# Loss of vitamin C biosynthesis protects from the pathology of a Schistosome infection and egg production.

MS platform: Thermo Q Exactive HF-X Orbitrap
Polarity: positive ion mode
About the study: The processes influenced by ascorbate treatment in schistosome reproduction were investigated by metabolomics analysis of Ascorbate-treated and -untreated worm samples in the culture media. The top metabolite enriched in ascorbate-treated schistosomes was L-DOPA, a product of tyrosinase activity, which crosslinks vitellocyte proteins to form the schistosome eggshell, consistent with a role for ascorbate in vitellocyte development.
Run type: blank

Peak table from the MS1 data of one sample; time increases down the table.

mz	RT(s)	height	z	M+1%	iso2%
158.081	372	4.3e4	-	-	-
134.117	373	4.9e5	-	-	-
136.021	373	2.0e5	-	-	-
160.034	373	1.4e5	-	-	-
279.092	373	9.1e4	-	-	-
110.060	373	7.2e4	-	-	-
70.076	373	4.9e4	-	-	-
178.086	373	3.9e4	-	-	-
157.097	375	3.1e5	-	-	-
71.068	375	2.2e5	-	-	-
224.127	375	1.6e5	-	-	-
102.055	375	1.5e5	-	-	-
271.143	375	1.4e5	-	-	-
157.169	375	1.3e5	-	-	-
74.097	375	1.2e5	-	-	-
270.147	375	1.1e5	-	-	-
145.133	375	1.0e5	-	-	-
155.081	375	1.0e5	-	-	-
98.096	375	9.4e4	-	-	-
107.060	375	8.2e4	-	-	-
199.107	375	7.1e4	-	-	-
96.080	375	4.3e4	-	-	-
194.047	375	4.2e4	-	-	-
429.087	376	2.9e5	1	32	-
221.084	376	1.2e5	-	-	-
198.123	376	5.7e4	-	-	-
188.091	376	3.8e4	-	-	-
99.055	377	3.5e5	-	-	-
114.066	377	1.4e5	-	-	-
447.115	377	1.2e5	-	-	-
114.073	377	1.0e5	-	-	-
464.142	377	1.0e5	-	-	-
391.283	377	7.1e4	-	-	-
138.066	377	6.9e4	-	-	-
153.064	377	4.6e4	-	-	-
283.069	378	6.5e5	-	-	-
472.174	378	1.1e5	-	-	-
72.044	378	7.1e4	-	-	-
370.294	378	6.4e4	-	-	-
394.227	378	5.4e4	-	-	-
